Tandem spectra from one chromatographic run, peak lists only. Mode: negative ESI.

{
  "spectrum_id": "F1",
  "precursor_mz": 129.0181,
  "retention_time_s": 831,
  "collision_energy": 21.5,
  "mass_to_charge": [84.9835, 85.0279, 129.0179],
  "abundance": [59, 100, 66]
}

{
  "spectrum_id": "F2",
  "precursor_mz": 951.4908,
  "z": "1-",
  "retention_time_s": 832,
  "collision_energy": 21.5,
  "mass_to_charge": [90.9319, 91.9298, 102.9322, 103.9302, 105.9455, 126.9864, 140.8710, 146.9225, 147.9201, 149.9358, 192.9280, 193.9260, 271.7408, 341.7460, 427.7436, 528.5562, 572.2590, 623.4698, 648.0721, 713.4476, 910.1194],
  "abundance": [9, 13, 4, 3, 3, 3, 2, 33, 27, 100, 28, 75, 3, 3, 3, 3, 3, 3, 3, 3, 3]
}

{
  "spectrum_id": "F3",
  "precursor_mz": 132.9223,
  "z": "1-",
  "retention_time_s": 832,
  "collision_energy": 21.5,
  "mass_to_charge": [54.9738, 100.9262, 100.9320, 115.9194, 116.9194, 116.9273, 132.9222],
  "abundance": [1, 1, 6, 100, 4, 1, 19]
}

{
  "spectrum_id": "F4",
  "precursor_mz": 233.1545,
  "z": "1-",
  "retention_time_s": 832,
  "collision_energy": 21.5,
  "mass_to_charge": [70.9213, 83.0488, 129.0180, 159.0654, 233.1541],
  "abundance": [6, 2, 1, 1, 100]
}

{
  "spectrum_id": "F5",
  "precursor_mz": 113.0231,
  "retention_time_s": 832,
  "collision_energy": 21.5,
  "mass_to_charge": [59.0488, 68.9943, 70.0585],
  "abundance": [1, 100, 2]
}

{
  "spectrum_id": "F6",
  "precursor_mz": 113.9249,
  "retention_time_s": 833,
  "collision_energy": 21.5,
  "mass_to_charge": [68.9943, 69.9976, 84.9935, 97.9302, 113.9250],
  "abundance": [100, 98, 6, 7, 71]
}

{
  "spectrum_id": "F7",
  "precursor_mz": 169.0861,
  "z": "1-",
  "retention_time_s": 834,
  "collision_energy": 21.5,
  "mass_to_charge": [71.0125, 71.0487, 97.0648, 123.0805, 125.0595, 125.0959, 169.0861],
  "abundance": [4, 7, 5, 5, 7, 100, 46]
}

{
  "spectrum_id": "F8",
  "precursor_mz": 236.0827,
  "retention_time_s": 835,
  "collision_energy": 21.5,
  "mass_to_charge": [59.9950, 70.0056, 91.9300, 94.8712, 103.9191, 119.1356, 174.0088, 176.0243, 178.0403, 193.9882, 236.0833],
  "abundance": [12, 10, 19, 11, 21, 12, 17, 72, 100, 13, 12]
}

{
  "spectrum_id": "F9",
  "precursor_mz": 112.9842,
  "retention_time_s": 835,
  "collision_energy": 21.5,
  "mass_to_charge": [59.0487, 68.9943, 112.9843],
  "abundance": [1, 100, 9]
}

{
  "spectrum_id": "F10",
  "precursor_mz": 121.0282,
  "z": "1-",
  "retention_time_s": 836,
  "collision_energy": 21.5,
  "mass_to_charge": [51.0987, 71.0427, 80.5954, 94.0283, 102.2250, 105.2273, 119.3445, 121.0282],
  "abundance": [3, 13, 3, 4, 2, 2, 3, 100]
}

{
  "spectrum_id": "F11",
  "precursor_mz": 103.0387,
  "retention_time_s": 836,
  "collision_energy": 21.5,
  "mass_to_charge": [57.0332, 59.0486, 103.0387],
  "abundance": [100, 25, 26]
}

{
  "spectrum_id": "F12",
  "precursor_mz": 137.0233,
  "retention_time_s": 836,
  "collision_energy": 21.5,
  "mass_to_charge": [81.8724, 84.9214, 93.0331, 137.0231],
  "abundance": [15, 17, 86, 100]
}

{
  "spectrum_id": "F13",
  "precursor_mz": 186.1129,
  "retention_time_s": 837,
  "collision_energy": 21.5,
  "mass_to_charge": [125.0959, 142.8968, 158.8921, 186.1127],
  "abundance": [66, 6, 8, 100]
}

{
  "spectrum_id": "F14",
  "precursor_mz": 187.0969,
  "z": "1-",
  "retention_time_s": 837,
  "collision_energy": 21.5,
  "mass_to_charge": [59.0122, 125.0959, 142.8963, 143.0708, 143.8976, 158.8919, 159.8931, 187.0969],
  "abundance": [2, 44, 3, 2, 5, 4, 7, 100]
}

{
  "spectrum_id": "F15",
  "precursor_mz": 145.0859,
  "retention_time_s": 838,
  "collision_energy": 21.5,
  "mass_to_charge": [83.0487, 99.0800, 99.9244, 100.9321, 101.0593, 101.9324, 115.9193, 116.9193, 145.0860],
  "abundance": [23, 13, 5, 39, 26, 5, 100, 14, 21]
}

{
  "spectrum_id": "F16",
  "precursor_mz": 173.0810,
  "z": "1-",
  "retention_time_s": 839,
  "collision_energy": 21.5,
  "mass_to_charge": [59.0121, 77.9467, 111.0802, 116.9270, 127.1115, 129.0911, 173.0811],
  "abundance": [7, 4, 45, 5, 4, 5, 100]
}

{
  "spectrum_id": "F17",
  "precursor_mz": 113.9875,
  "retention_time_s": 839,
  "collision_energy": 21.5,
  "mass_to_charge": [68.9942, 69.9976, 74.0173, 97.9302, 113.9876],
  "abundance": [100, 78, 5, 13, 20]
}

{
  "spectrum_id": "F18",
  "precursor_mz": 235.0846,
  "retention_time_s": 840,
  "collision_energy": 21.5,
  "mass_to_charge": [90.9320, 102.9321, 106.9264, 145.0158, 146.9589],
  "abundance": [61, 50, 28, 100, 74]
}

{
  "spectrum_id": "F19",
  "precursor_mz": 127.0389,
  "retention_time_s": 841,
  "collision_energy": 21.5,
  "mass_to_charge": [54.9718, 70.9927, 83.0487, 127.0386],
  "abundance": [33, 35, 100, 44]
}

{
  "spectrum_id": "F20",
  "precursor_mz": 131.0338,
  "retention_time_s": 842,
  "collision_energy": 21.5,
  "mass_to_charge": [85.0646, 87.0436, 88.1207, 102.9384, 113.9250, 122.8878, 131.0335],
  "abundance": [34, 100, 14, 13, 56, 15, 45]
}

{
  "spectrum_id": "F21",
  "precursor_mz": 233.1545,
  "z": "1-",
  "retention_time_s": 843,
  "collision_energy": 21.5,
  "mass_to_charge": [69.0137, 72.0667, 125.9829, 136.1655, 212.0715, 220.8436, 233.1542],
  "abundance": [33, 1, 1, 1, 1, 1, 100]
}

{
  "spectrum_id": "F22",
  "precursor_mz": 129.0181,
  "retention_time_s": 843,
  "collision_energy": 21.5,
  "mass_to_charge": [85.0282, 87.9855, 129.0185],
  "abundance": [100, 31, 70]
}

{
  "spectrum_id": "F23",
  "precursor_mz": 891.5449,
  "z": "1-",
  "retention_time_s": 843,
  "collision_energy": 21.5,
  "mass_to_charge": [68.9942, 98.0170, 112.9843, 323.9178, 330.1375, 415.2251, 868.8211],
  "abundance": [15, 1, 100, 1, 1, 1, 1]
}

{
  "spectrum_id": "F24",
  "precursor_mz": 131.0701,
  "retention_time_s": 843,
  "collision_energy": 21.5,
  "mass_to_charge": [50.9645, 81.9298, 85.0643, 87.0436, 113.9249, 131.0697],
  "abundance": [11, 12, 28, 100, 63, 62]
}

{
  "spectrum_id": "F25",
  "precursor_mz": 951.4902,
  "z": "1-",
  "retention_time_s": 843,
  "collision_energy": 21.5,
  "mass_to_charge": [69.9704, 84.0491, 90.9322, 91.9300, 146.9224, 147.9203, 149.9358, 192.9281, 193.9262, 280.1413, 532.1234, 569.5156, 653.3876],
  "abundance": [4, 4, 14, 15, 41, 28, 100, 26, 82, 4, 5, 4, 5]
}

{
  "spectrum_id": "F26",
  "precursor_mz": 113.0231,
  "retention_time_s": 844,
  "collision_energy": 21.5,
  "mass_to_charge": [59.0488, 68.9943],
  "abundance": [2, 100]
}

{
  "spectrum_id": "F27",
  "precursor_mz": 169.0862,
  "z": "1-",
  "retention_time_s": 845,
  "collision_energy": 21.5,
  "mass_to_charge": [52.9905, 71.0487, 83.0690, 97.0643, 109.0369, 118.9125, 123.0802, 125.0594, 125.0959, 145.8434, 169.0863],
  "abundance": [3, 7, 3, 3, 3, 3, 4, 4, 100, 3, 40]
}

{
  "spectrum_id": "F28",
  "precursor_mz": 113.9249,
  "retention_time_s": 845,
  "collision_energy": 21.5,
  "mass_to_charge": [51.9241, 53.0082, 68.9942, 69.9976, 71.0792, 97.9297, 113.9249],
  "abundance": [3, 3, 100, 80, 15, 7, 77]
}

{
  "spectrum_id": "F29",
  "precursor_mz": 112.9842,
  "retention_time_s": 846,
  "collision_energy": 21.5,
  "mass_to_charge": [59.0487, 68.9943, 112.9842],
  "abundance": [1, 100, 10]
}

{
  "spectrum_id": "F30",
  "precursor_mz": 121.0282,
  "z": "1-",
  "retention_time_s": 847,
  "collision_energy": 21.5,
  "mass_to_charge": [71.0413, 80.9349, 94.0283, 121.0282],
  "abundance": [16, 3, 9, 100]
}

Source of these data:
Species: Solanum lycopersicum
Instrument: Thermo Q Exactive Plus Orbitrap
This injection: strain: Moneymaker; extract: isopropanol/chloroform/methanol lipid extraction; treatment: hypoxia (48 h waterlogging); method: C30 reversed phase, negative mode; material: roots; chromatography: Reversed phase; Thermo Accucore C30 (150 x 2.1mm,2.6um)
Data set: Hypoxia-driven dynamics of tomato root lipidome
